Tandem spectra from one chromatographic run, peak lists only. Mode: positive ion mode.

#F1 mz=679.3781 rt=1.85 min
74.0971	659
96.0788	97
132.0552	999
134.0520	191
147.1857	49
183.1622	216
185.1590	91
205.1446	150
207.1407	24
224.7911	21
241.1207	116
243.1179	62
350.1844	54
352.1837	67
565.0140	24

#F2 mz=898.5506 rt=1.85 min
74.0971	999
75.1001	36
127.9102	25
147.1858	170
183.1627	739
184.1653	53
185.1594	728
186.1614	39
204.9868	25
294.2246	82
296.2249	26
403.2907	180
405.2889	202
407.2808	48
860.4399	29

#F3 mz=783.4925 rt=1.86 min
74.0971	910
147.1859	141
183.1625	999
184.1649	20
185.1593	163
292.2274	77
294.2234	34
297.0077	21
401.2955	115
403.2927	87

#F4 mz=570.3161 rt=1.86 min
74.0971	778
96.0786	137
132.0553	999
134.0522	260
183.1621	130
205.1436	108
223.9935	29
241.1211	60
570.3179	381

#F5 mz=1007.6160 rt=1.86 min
74.0971	902
147.1858	247
166.8273	52
183.1625	999
184.1652	70
185.1594	778
219.7800	225
294.2223	73
303.3341	58
321.8988	57
403.2919	409
405.2885	315
419.8741	52
550.5435	52

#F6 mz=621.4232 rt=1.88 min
74.0971	999
147.1857	89
183.1624	484
185.1594	114

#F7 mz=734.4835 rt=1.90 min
74.0971	999
75.1005	26
147.1857	138
183.1624	519
184.1657	31
185.1594	501
294.2258	29

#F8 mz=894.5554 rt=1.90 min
74.0971	880
147.1858	170
183.1624	999
184.1665	31
185.1594	325
292.2283	67
294.2238	55
401.2943	166
403.2914	219
405.2881	43

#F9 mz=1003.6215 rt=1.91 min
74.0971	640
147.1858	146
183.1624	999
184.1654	32
185.1593	295
292.2276	69
294.2255	53
303.3286	54
401.2934	242
403.2904	343
405.2874	51

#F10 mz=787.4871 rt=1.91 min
74.0970	999
75.1001	46
100.8641	33
112.0997	32
132.0548	45
147.1853	99
183.1624	682
184.1654	46
185.1594	491
264.2312	32
403.2913	84
405.2855	57
444.0066	32
603.7111	38

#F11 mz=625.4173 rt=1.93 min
74.0971	999
75.1004	27
147.1858	91
183.1624	242
185.1594	356

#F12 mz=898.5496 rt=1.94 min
74.0971	999
75.1002	36
147.1858	164
183.1624	792
184.1647	42
185.1593	704
186.1625	27
292.2306	25
294.2246	80
296.2218	50
318.0143	24
401.2964	28
403.2911	170
405.2874	231
407.2858	36
464.8299	23
526.3576	26

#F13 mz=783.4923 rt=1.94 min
74.0971	908
147.1859	130
183.1624	999
185.1590	145
292.2274	63
401.2952	106
403.2892	73

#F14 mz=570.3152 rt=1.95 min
74.0971	700
96.0787	124
132.0553	999
134.0522	281
147.1855	28
183.1622	125
205.1447	93
241.1211	61
338.0232	24

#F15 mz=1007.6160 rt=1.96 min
74.0971	914
147.1859	187
183.1623	999
184.1672	53
185.1595	848
295.8354	62
314.7793	63
401.2899	89
403.2921	457
405.2887	450

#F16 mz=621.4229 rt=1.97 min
74.0971	999
147.1858	93
183.1624	516
185.1594	132

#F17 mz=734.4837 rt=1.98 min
74.0971	999
75.1003	27
147.1857	136
183.1624	522
184.1661	32
185.1593	481
294.2262	33
403.2929	21

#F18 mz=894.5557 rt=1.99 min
74.0971	854
147.1856	173
183.1623	999
184.1656	21
185.1594	341
292.2273	62
294.2246	59
303.3372	22
401.2941	160
403.2912	247
405.2892	49

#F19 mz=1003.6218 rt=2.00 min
74.0970	672
147.1857	157
183.1624	999
184.1657	27
185.1594	305
292.2284	45
294.2256	58
303.3337	33
401.2943	298
403.2908	354
405.2882	46

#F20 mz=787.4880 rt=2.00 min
73.0588	35
74.0971	999
118.8807	36
129.9952	32
132.0558	33
147.1860	162
183.1625	673
185.1594	516
294.2241	74
303.3106	68
303.3478	68
403.2884	53
405.2909	47

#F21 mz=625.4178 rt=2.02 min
74.0971	999
75.1004	30
147.1854	88
183.1624	233
184.1654	20
185.1594	393

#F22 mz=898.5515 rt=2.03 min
74.0971	999
147.1855	185
165.1509	25
183.1625	748
184.1646	26
185.1593	742
278.6947	30
294.2270	66
303.3302	67
311.3321	24
401.2941	36
403.2913	218
404.2931	35
405.2888	221
407.2822	37
447.0492	29
691.9067	27
745.4171	298

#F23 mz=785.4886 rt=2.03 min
74.0971	999
85.8957	28
87.8617	24
147.1860	169
183.1624	974
184.1654	30
185.1592	357
292.2289	64
294.2251	52
303.3415	62
356.2205	28
401.2928	47
403.2908	115
561.6676	30
580.9814	28

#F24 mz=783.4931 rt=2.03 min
74.0971	851
147.1856	147
183.1624	999
185.1591	137
292.2285	61
303.3223	54
401.2946	89
403.2909	85
460.5282	28
563.9991	26

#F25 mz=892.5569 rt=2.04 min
74.0971	801
147.1856	160
183.1624	999
185.1592	149
218.9767	55
292.2290	65
294.2252	23
358.9905	51
401.2941	249
403.2917	141

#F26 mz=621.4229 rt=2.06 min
74.0971	999
147.1857	95
183.1624	510
185.1594	121

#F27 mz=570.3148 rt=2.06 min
74.0971	749
75.0999	25
96.0787	131
132.0552	999
134.0523	240
183.1613	98
185.1588	32
205.1443	98
241.1206	54
275.9549	28
441.0557	30

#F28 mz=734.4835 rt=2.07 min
74.0971	999
75.1003	24
147.1857	135
183.1624	533
184.1658	37
185.1593	501
294.2254	33
405.2889	23

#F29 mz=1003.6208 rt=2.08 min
74.0971	621
147.1856	158
183.1624	999
185.1594	324
222.9472	37
292.2284	71
294.2237	41
401.2935	349
403.2918	361
405.2880	57

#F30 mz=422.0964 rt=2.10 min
57.0711	81
74.0971	999
241.2362	60
267.0705	53

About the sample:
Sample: run type: pooled QC
Study: ChemProp2-Xenobiotic Metabolism
